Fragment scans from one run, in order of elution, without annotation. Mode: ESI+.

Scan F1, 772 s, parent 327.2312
         m/z    Rel. Int.
=========================
    128.9705          106
    129.0879          127
    141.8769          123
    162.9037          122
    167.1681          146
    169.9657          146
    173.0001          106
    191.1868          110
    195.1817          112
    210.8756          107
    235.8975          109
    244.8867          122
    263.9031          123
    279.1439          109
    285.2785          235
    303.0207          107
    325.2204          249
    327.2297          999

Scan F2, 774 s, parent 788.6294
         m/z    Rel. Int.
=========================
    104.1088           60
    111.1274           58
    124.0870           55
    125.0036           59
    167.9425           55
    184.0767          999
    185.0786          155
    265.2440           66
    339.2887           67
    381.0506           57
    541.3195           57
    603.5459          120
    604.5488           75
    605.5525          152
    606.5603          137
    749.0803           64
    786.6183           79
    788.6258          102

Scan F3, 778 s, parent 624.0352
         m/z    Rel. Int.
=========================
    125.9907           12
    269.9342           13
    287.9489           12
    309.9510           13
    331.9535           21
    351.9608           22
    393.9698           49
    413.9760           31
    415.9701           18
    455.9891           29
    475.9931           42
    477.9875           61
    478.9799           21
    540.0058          174
    541.0062           21
    558.0137           53
    622.0274          999
    624.0326           40

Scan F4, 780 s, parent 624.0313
         m/z    Rel. Int.
=========================
    269.9350           18
    289.9439           17
    290.9273           16
    331.9547           35
    351.9616           24
    373.9643           17
    393.9690           45
    413.9736           33
    415.9720           23
    455.9824           31
    475.9906           62
    477.9878           80
    478.9892           20
    540.0038          159
    541.0101           22
    558.0151           56
    622.0287          999
    624.0287           35

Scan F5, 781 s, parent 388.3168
         m/z    Rel. Int.
=========================
     56.8902           62
    101.0597           82
    105.0682           70
    110.1508           63
    111.0475           82
    121.0235           63
    129.0513           68
    147.1231           73
    148.0722           63
    149.0228          999
    150.0268           86
    163.9649           68
    165.1404           65
    240.2372           63
    270.2179           72
    295.1366           70
    371.7298           66
    386.2818           74

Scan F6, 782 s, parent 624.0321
         m/z    Rel. Int.
=========================
    245.9363           15
    269.9382           17
    331.9550           26
    351.9603           19
    353.9564           11
    373.9636           12
    393.9720           54
    413.9753           26
    415.9706           26
    455.9843           40
    457.9835           12
    475.9913           35
    477.9879           73
    540.0051          154
    541.0082           18
    558.0150           56
    622.0286          999
    624.0367           30

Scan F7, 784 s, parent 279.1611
         m/z    Rel. Int.
=========================
     93.0336          100
    121.0267           95
    129.0692          118
    136.1254          129
    149.0226          999
    150.0242          115
    151.0282           90
    157.0152          115
    159.0768          100
    160.9829           92
    183.1153           99
    184.9868          127
    189.0944          116
    204.0832           92
    219.1107          115
    248.8632          109
    251.1355          107
    276.2441          106

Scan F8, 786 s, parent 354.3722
         m/z    Rel. Int.
=========================
     96.0507           44
     97.1037           42
    102.0860           45
    112.9875           42
    115.0890           45
    124.9986           55
    128.1091           42
    158.1611           42
    182.9245           50
    208.9596           43
    215.1772           43
    216.1493           42
    284.2952          530
    284.3478           42
    285.2998           91
    335.0703           49
    346.9000           51
    354.3765          999

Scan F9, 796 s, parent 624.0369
         m/z    Rel. Int.
=========================
    125.9905           14
    289.9472           19
    331.9550           18
    351.9626           20
    353.9577           12
    393.9745           55
    413.9802           28
    415.9763           27
    455.9889           37
    457.9849           11
    475.9928           42
    477.9915           69
    540.0086          167
    541.0130           26
    558.0182           47
    622.0328          999
    622.1548           13
    624.0362           30

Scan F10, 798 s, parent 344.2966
         m/z    Rel. Int.
=========================
    161.1428          109
    165.0674          115
    169.0988          124
    181.0912          138
    193.1903          117
    199.1172          130
    201.1080          113
    213.0927          140
    213.1710          124
    235.9205          107
    247.1961          117
    261.0903          109
    281.1636          113
    307.2048          119
    328.2637          186
    329.2827          138
    330.2806          130
    344.2961          999

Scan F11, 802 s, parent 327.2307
         m/z    Rel. Int.
=========================
     98.9825          113
    109.1017          124
    111.1175          143
    124.0764          110
    139.1133          110
    145.1226          129
    148.0877          153
    159.1405          101
    189.9329          105
    212.8693          172
    218.8826          107
    219.8895          103
    238.8831          160
    239.8627          117
    242.1494          120
    267.1343          103
    325.2155          105
    327.2344          999

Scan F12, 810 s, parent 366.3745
         m/z    Rel. Int.
=========================
    107.0839          116
    123.0804          126
    137.1423          134
    156.1091          114
    156.1389          116
    170.1481          138
    183.1890          223
    184.1693          185
    187.1145          118
    195.1773          142
    217.1227          146
    219.8611          128
    241.1745          140
    319.3295          122
    327.2338          253
    364.2112          126
    364.2643          114
    366.3790          999

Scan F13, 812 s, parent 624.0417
         m/z    Rel. Int.
=========================
    269.9392           15
    289.9470           16
    331.9576           24
    351.9652           22
    353.9576           13
    393.9727           49
    395.9718           14
    413.9801           38
    415.9788           25
    455.9917           47
    457.9911           15
    475.9987           51
    477.9940           81
    540.0128          180
    541.0166           19
    558.0256           57
    622.0349          999
    624.0403           28

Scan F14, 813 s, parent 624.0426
         m/z    Rel. Int.
=========================
    269.9414           13
    291.9430           14
    331.9572           16
    333.9525           13
    351.9659           18
    393.9748           42
    395.9711           11
    413.9818           30
    415.9787           24
    455.9922           48
    457.9868           16
    475.9991           38
    477.9950           79
    540.0113          159
    541.0095           23
    558.0216           68
    622.0356          999
    624.0431           26

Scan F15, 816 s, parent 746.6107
         m/z    Rel. Int.
=========================
     65.0286          110
    125.0045           84
    125.1513          100
    173.1172          103
    184.0761          999
    185.0830           94
    186.0776           97
    233.8536          133
    282.2766          120
    284.2639           95
    298.3388          100
    300.2991           92
    340.3107           87
    367.7370          100
    388.2524           86
    470.0206           92
    566.5521          178
    584.5750          108

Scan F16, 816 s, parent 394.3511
         m/z    Rel. Int.
=========================
    106.0689            8
    107.0699           24
    119.0770           10
    134.0981          193
    135.0987           30
    136.0322           10
    179.1185            8
    184.0706           17
    185.0271            9
    251.1711           14
    264.2785           11
    322.2582          130
    322.3329            9
    323.2596           81
    324.2713           20
    337.2855           12
    355.2395            9
    394.3521          999

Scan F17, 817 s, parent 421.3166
         m/z    Rel. Int.
=========================
    143.0906           79
    149.0245          134
    149.1290           90
    173.1487           86
    174.9976           83
    184.0734           83
    184.9028          117
    217.1614           86
    298.1537           83
    309.1379           79
    309.1822          181
    335.0927           77
    341.2262           82
    365.2519          196
    366.2559           90
    375.1886           78
    411.1850          115
    421.3121          999

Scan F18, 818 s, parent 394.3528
         m/z    Rel. Int.
=========================
    106.0661            9
    133.0889            5
    134.0978          236
    135.1013           29
    149.0233            5
    251.1678           17
    282.2225            8
    308.2413            5
    322.2576          165
    323.2620           93
    324.2708           12
    394.3521          999

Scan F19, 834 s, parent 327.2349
         m/z    Rel. Int.
=========================
     98.9829          185
    118.0742          158
    187.1102          177
    192.8783          163
    199.0913          155
    202.8703          158
    210.8810          268
    219.8919          179
    233.8986          155
    235.9008          287
    241.1586          174
    266.2672          171
    271.2105          198
    281.1567          254
    283.1802          236
    284.2982          179
    325.2240          153
    327.2355          999

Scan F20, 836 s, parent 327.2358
         m/z    Rel. Int.
=========================
     91.0577          111
     95.0905           98
    126.9776          121
    128.1045           99
    154.0581           99
    213.0866          106
    215.1080          108
    215.8961          104
    224.8990          109
    233.9072          129
    247.2554          126
    251.9251          106
    253.2013          106
    256.2607          106
    281.2304          109
    283.2015          114
    285.2281           99
    327.2323          999

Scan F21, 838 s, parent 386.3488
         m/z    Rel. Int.
=========================
     60.9015           74
    139.1152           68
    161.1575           83
    177.1640           59
    195.1872           86
    207.1799           84
    237.0638           62
    241.2321           62
    259.2437           66
    266.2581           71
    271.2831           56
    296.0824           60
    296.9313           58
    297.0409           80
    331.2088           69
    338.3444          145
    371.3149           67
    386.3486          999

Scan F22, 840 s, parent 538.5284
         m/z    Rel. Int.
=========================
     95.0842           12
    109.1055           15
    252.2740          150
    253.2778           26
    256.2679           42
    257.2732           11
    264.2742          999
    265.2769          234
    266.2805           32
    282.2854          185
    283.2918           33
    490.5134           12
    502.5176           10
    520.5145           36
    521.5225           25
    536.3370           10

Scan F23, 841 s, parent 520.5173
         m/z    Rel. Int.
=========================
    113.0024           61
    135.0932           36
    190.9007           54
    190.9077           56
    211.2019           40
    227.1464           38
    230.0255           39
    252.2734          130
    253.1002           35
    264.2743          999
    265.2770          221
    282.2834          133
    283.2914           60
    293.8462           37
    332.8313           41
    351.2637           44
    503.5262           39
    520.5138           52

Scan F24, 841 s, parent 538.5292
         m/z    Rel. Int.
=========================
     95.0857           11
    109.1029           15
    236.2450           11
    247.2474           14
    252.2737          142
    253.2762           33
    256.2691           22
    264.1984           11
    264.2737          999
    265.2762          216
    266.2784           30
    282.2826          154
    283.2854           42
    284.2937           10
    490.5056           12
    502.5021           16
    520.5135           27
    521.5294           24

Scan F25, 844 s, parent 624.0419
         m/z    Rel. Int.
=========================
    269.9392           10
    289.9485           12
    290.9315           13
    331.9583           25
    351.9647           21
    393.9739           43
    413.9837           21
    415.9766           21
    455.9932           34
    457.9891           11
    476.0001           35
    477.9942           58
    478.9880           10
    540.0131          128
    541.0140           21
    558.0234           49
    622.0365          999
    624.0380           26

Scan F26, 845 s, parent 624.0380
         m/z    Rel. Int.
=========================
    289.9464           12
    290.9340           11
    331.9567           23
    351.9622           10
    393.9738           35
    413.9814           24
    415.9769           19
    455.9915           31
    475.9970           28
    477.9934           58
    540.0118          122
    541.0121           19
    558.0222           45
    622.0342          999
    624.0396           29

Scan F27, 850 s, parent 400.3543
         m/z    Rel. Int.
=========================
    105.0686           39
    149.1001           42
    175.1115           39
    185.1009           40
    230.1183           43
    232.1884           46
    233.1213           41
    235.1266           37
    244.1700           43
    258.1588           37
    287.2360           40
    288.1517           37
    288.2327           39
    288.9790           37
    334.1909           42
    357.9872           40
    384.3275           61
    400.3582          999

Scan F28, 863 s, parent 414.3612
         m/z    Rel. Int.
=========================
    104.0615           50
    119.0800          101
    132.0937           53
    133.1008           57
    137.0907           57
    173.0059           62
    210.1049           55
    211.1463           63
    242.1731           50
    258.2250           59
    281.0914           53
    299.1451           58
    300.1635           51
    335.1269           52
    385.3290           63
    398.2952           64
    398.3262           51
    414.3634          999

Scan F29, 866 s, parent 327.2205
         m/z    Rel. Int.
=========================
    105.0654          120
    115.9595          165
    116.9635          116
    173.1338          113
    181.1681          116
    193.2087          134
    213.0624          116
    218.8606          113
    220.8589          113
    221.0983          120
    222.8622          120
    228.8948          161
    238.8744          172
    243.1915          146
    253.9083          127
    261.8864          161
    325.1986          191
    327.2207          999

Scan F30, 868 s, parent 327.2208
         m/z    Rel. Int.
=========================
     98.9647          110
    115.9617          110
    116.9678          120
    126.9785          110
    143.0857          110
    158.9834          112
    199.8657          118
    215.8797          115
    220.8656          122
    228.8846          114
    229.8852          109
    235.8882          155
    241.1560          123
    243.8842          114
    257.8669          114
    263.9007          117
    325.2097          319
    327.2198          999

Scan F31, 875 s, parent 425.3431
         m/z    Rel. Int.
=========================
    105.0655          452
    121.0598          891
    152.0814          547
    173.0084          426
    175.0012          369
    185.0117          350
    211.0127          516
    230.1568          465
    260.1192          382
    322.1371          369
    331.1214          414
    340.1451          433
    345.6699          452
    361.0446          356
    379.1963          356
    382.1670          363
    419.9453          369
    425.3416          999

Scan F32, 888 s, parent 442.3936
         m/z    Rel. Int.
=========================
    110.1004          117
    139.0648          128
    161.0373          132
    233.0769          128
    236.0237          167
    240.2536          130
    246.1942          124
    250.1354          152
    271.0885          121
    275.1091          117
    277.1428          115
    299.1459          121
    312.1877          141
    325.2137          128
    387.0880          121
    404.3547          115
    440.3853          163
    442.3907          999

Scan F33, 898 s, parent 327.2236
         m/z    Rel. Int.
=========================
    115.9623           81
    117.9626           85
    126.9714           79
    177.1240           83
    189.1138           88
    191.8297           80
    194.8743          113
    201.1295           84
    215.8838          136
    232.8679           79
    233.9030          115
    234.8913           80
    238.8806           80
    240.8725           85
    245.8743           83
    261.9049          160
    325.2065           80
    327.2228          999

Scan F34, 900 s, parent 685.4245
         m/z    Rel. Int.
=========================
    190.9015           62
    231.0566           68
    239.1513           57
    289.0659           56
    312.0399           50
    423.1508           56
    436.0209           65
    469.8236           52
    542.1489           50
    552.3182           54
    553.3439           65
    581.0092           68
    590.9839           56
    658.3456           62
    671.5081           56
    683.4103           88
    683.5945           48
    685.4228          999

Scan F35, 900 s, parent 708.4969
         m/z    Rel. Int.
=========================
    133.0819          131
    439.1991          389
    440.1996          160
    441.2020          123
    473.1490          214
    495.2534          656
    496.2678          443
    521.9122          133
    539.3293          121
    551.3217          999
    552.3242          196
    607.3779          897
    608.3867          420
    609.3886          219
    663.4455          712
    664.4307          539
    665.4209          148
    705.8235          129

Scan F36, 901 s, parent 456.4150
         m/z    Rel. Int.
=========================
    140.0643           84
    176.9682           97
    177.0237          115
    179.1484           95
    250.1286           98
    285.1220           95
    291.0972           98
    313.1329           90
    327.2096          109
    330.1357           98
    337.1686           91
    343.1994          106
    343.2252           98
    353.2214          111
    355.1855          113
    360.2193           84
    385.2991           97
    456.4126          999

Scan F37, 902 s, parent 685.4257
         m/z    Rel. Int.
=========================
    107.9475           82
    190.9092           68
    233.1329           82
    255.0512           58
    287.8345           51
    311.1566           56
    321.2334           49
    322.1960           60
    324.8632           49
    355.9286           56
    365.2098           64
    378.3013           69
    433.1340           71
    638.1198           53
    649.7260           51
    673.7577           50
    683.4483           72
    685.4287          999

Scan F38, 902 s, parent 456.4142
         m/z    Rel. Int.
=========================
    115.0729           64
    142.9946           70
    162.9089           61
    195.8042           81
    219.9834           63
    227.0591           63
    244.1329           79
    246.2026          103
    269.1091           70
    275.0798           92
    300.2097           67
    303.1686           86
    333.1230           66
    409.1025           63
    413.2621           69
    423.3564           67
    453.4089           83
    456.4145          999

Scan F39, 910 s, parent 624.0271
         m/z    Rel. Int.
=========================
    247.9293           18
    265.9487           19
    269.9362           26
    287.9436           26
    291.9370           24
    331.9518           39
    351.9581           27
    393.9691           73
    413.9669           35
    415.9683           31
    455.9816           40
    457.9812           23
    476.0007           47
    477.9818           53
    540.0005          187
    558.0149           67
    622.0263          999
    624.0320           48

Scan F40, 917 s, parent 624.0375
         m/z    Rel. Int.
=========================
    248.9334           20
    289.9392           42
    309.9518           23
    331.9515           42
    351.9605           41
    373.9676           19
    393.9748           55
    413.9799           29
    415.9802           41
    455.9855           26
    457.9868           34
    475.9926           70
    477.9905           82
    540.0075          219
    541.0110           21
    558.0206           75
    622.0320          999
    624.0426           53

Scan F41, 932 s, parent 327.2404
         m/z    Rel. Int.
=========================
     78.0566          105
     94.0689          139
    130.9724          126
    215.9016          116
    222.8748          121
    230.8795          103
    232.8754          117
    234.9531          155
    236.9041          117
    238.8927          105
    239.1590          110
    243.8928          181
    245.8910          123
    262.8885          126
    283.2138          197
    312.1407          105
    325.2269          173
    327.2373          999

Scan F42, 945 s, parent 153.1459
         m/z    Rel. Int.
=========================
     96.0863          159
     97.0812           74
     98.0893          129
    109.0534           47
    109.0929           85
    111.1004          155
    112.1011           63
    118.0759           79
    119.0521          108
    122.0861           66
    123.1029           86
    125.1152           66
    137.1129           77
    153.1461          999

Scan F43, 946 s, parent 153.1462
         m/z    Rel. Int.
=========================
     94.0692           47
     96.0811           46
     96.1025           74
     98.0828           44
    109.0808           64
    111.0976           80
    111.1249          101
    112.1035           79
    122.0909           48
    125.1141          125
    153.1469          999

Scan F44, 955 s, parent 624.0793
         m/z    Rel. Int.
=========================
    100.0903           26
    289.9540           52
    311.9725           32
    331.9746           34
    351.9967           26
    354.9597           40
    393.9944           89
    414.0021           50
    415.9952           57
    416.9789           27
    456.0122          102
    476.0262           39
    478.0165           70
    479.0255           32
    540.0355          215
    558.0540           70
    559.0517           44
    622.0663          999

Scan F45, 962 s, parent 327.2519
         m/z    Rel. Int.
=========================
    116.9878           92
    132.9966           75
    137.0782           94
    158.1316           82
    178.1933          100
    186.2374           77
    210.1942           93
    210.9006           81
    217.8996           92
    220.8798          137
    233.9309           90
    234.9124          106
    243.8945          108
    243.9150           78
    259.1417           82
    261.9171           87
    325.2316          117
    327.2495          999

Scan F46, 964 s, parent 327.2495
         m/z    Rel. Int.
=========================
     74.9903           77
    125.0972           77
    152.1166           72
    186.2356           71
    192.8899           70
    212.1274           68
    215.8972          118
    217.9016           68
    219.9162           68
    222.8918           71
    227.1648           68
    233.9164           71
    241.1525           71
    311.2085           66
    311.2344           72
    325.2191          106
    325.2384           77
    327.2481          999

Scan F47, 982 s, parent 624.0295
         m/z    Rel. Int.
=========================
    290.9278           18
    309.9542           12
    331.9536           26
    351.9599           28
    353.9590           12
    393.9689           41
    413.9750           22
    415.9733           37
    455.9860           29
    457.9874           12
    475.9959           42
    477.9887           70
    478.9881           18
    540.0058          172
    541.0052           30
    558.0142           63
    622.0290          999
    624.0326           26

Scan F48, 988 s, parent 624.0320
         m/z    Rel. Int.
=========================
    269.9352           12
    289.9440           18
    290.9273           13
    331.9539           30
    351.9625           16
    393.9703           45
    413.9778           32
    415.9713           22
    455.9884           38
    457.9825           16
    475.9931           38
    477.9877           64
    478.9873           14
    540.0048          167
    541.0074           29
    558.0162           70
    622.0279          999
    624.0341           36

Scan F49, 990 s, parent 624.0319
         m/z    Rel. Int.
=========================
    125.9911           15
    269.9379           13
    289.9417           17
    331.9538           28
    351.9599           17
    393.9697           41
    413.9766           30
    415.9718           29
    455.9875           38
    457.9842           13
    475.9949           43
    477.9875           63
    478.9929           11
    540.0059          157
    541.0064           27
    558.0156           56
    622.0281          999
    624.0334           27

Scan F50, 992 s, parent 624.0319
         m/z    Rel. Int.
=========================
    269.9378           11
    289.9422           13
    291.9400           11
    331.9543           25
    351.9583           12
    393.9716           34
    395.9698           11
    413.9794           21
    415.9706           23
    455.9850           28
    457.9819           14
    475.9940           36
    477.9903           48
    540.0056          136
    541.0096           20
    558.0152           46
    622.0293          999
    624.0347           21

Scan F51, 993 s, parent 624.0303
         m/z    Rel. Int.
=========================
    289.9452           12
    331.9543           22
    351.9615           15
    393.9698           39
    413.9760           24
    415.9700           26
    455.9874           29
    475.9933           36
    477.9888           63
    540.0057          132
    541.0082           19
    558.0162           45
    622.0286          999
    624.0333           31

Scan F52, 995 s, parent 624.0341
         m/z    Rel. Int.
=========================
    125.9915           10
    269.9380           11
    289.9458           12
    331.9531           20
    351.9596           16
    393.9701           40
    413.9760           25
    415.9698           25
    455.9879           33
    457.9826           11
    475.9923           41
    477.9890           63
    478.9858           10
    540.0059          131
    541.0059           20
    558.0151           55
    622.0287          999
    624.0303           27

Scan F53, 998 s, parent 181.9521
         m/z    Rel. Int.
=========================
     93.9754           33
     95.9763           86
     97.9680          999
     98.9601           49
     99.9347           86
    100.9307          113
    108.9616           36
    113.9636          196
    114.9654           34
    115.0504           34
    115.9811           54
    116.9664           75
    118.9413          124
    119.9608           42
    128.9365           54
    139.9618           60
    141.9591          154
    142.9603           33

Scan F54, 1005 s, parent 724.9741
         m/z    Rel. Int.
=========================
    229.9514          102
    246.8607          100
    318.7893          129
    552.3892          101
    582.0174          272
    583.0388          105
    602.0094          205
    681.9539          205
    682.9293          120
    683.9396          277
    685.6768          111
    685.9490          102
    696.0634          107
    701.9546          999
    702.0576          100
    702.9586          292
    703.9589          610
    711.9542          203

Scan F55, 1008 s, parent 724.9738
         m/z    Rel. Int.
=========================
    333.3976           64
    517.9995          103
    582.0115           70
    602.0264          113
    622.0122          137
    637.9564          109
    643.6145           89
    663.1963           72
    663.9140           84
    681.9593          115
    683.9590          131
    684.9333           80
    691.7383           72
    701.9530          999
    702.9625          229
    703.9594          268
    711.9463          115
    712.9586           72

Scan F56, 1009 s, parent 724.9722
         m/z    Rel. Int.
=========================
    136.0678           85
    152.0587           94
    305.0496           82
    401.7572           83
    488.1161           90
    562.0127           89
    601.0352           95
    622.0206          188
    637.9640          121
    639.9307           90
    663.9575           88
    681.9523          109
    683.9465          278
    701.9609          999
    702.9650          113
    703.9557          328
    704.9626           89
    711.9554          206

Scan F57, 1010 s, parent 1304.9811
         m/z    Rel. Int.
=========================
    111.0726           44
    156.8865           45
    509.7311           44
    622.0313           50
    665.9583           41
    681.9608           48
    683.9513          164
    685.9287           47
    701.9605          999
    702.9684          166
    703.9531          277
    704.9578           68
    711.9494          117
    712.9373           46
    712.9782           52
    713.9410           68
   1132.3923           41
   1304.9703           72

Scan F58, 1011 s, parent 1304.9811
         m/z    Rel. Int.
=========================
    230.8970           44
    342.9047           49
    622.0128           62
    681.9507           90
    683.9484          124
    684.9485           47
    685.9380          166
    700.6385           49
    701.9562          999
    702.9561          195
    703.9611          427
    704.9447           79
    711.9510          215
    712.9245           51
    713.9417           51
    886.0187           42
   1105.4241           52
   1304.9891          132

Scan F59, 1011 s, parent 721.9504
         m/z    Rel. Int.
=========================
    110.0777          155
    152.0545          217
    217.0994          151
    232.9209          147
    309.8524          158
    555.3410          145
    582.0093          190
    582.0793          226
    582.1272          147
    602.0226          241
    622.0219          173
    632.3281          147
    681.9603          181
    683.9279          160
    701.9554          999
    702.9568          207
    711.9427          202
    713.9443          187

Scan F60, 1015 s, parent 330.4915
         m/z    Rel. Int.
=========================
    128.8732          222
    172.8613          999
    180.8882          220
    189.8696          227
    190.8733          935
    200.8680          474
    201.8636          247
    202.8713          427
    208.8833          845
    218.8665          161
    220.8764          209
    226.8899          270
    235.8679          163
    236.8772          266
    246.8573          521
    254.8816          197
    264.8702          324
    282.8834          187

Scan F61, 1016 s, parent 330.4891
         m/z    Rel. Int.
=========================
    128.8696          172
    132.9457          114
    162.8813          177
    172.8629          378
    173.8620          172
    190.8718          999
    200.8689          179
    201.8664          246
    202.8711          167
    208.8832          584
    217.8631          117
    218.8674          153
    226.8952          295
    246.8608          478
    254.8882          188
    263.8732          147
    264.8739          325
    282.8864          202

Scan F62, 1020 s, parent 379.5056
         m/z    Rel. Int.
=========================
    115.9582          999
    125.9914          242
    133.9700          257
    182.9796          205
    201.0294          282
    204.8889          330
    247.9373          237
    274.7984          215
    294.3242          202
    295.1847          347
    311.9456          215
    316.8934          207
    331.9366          222
    335.1645          210
    337.1756          247
    353.1776          282
    355.9500          260
    373.9676          197

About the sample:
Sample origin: Homo sapiens
Acquired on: maXis
Sample: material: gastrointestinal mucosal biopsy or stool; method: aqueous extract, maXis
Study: Human dataset
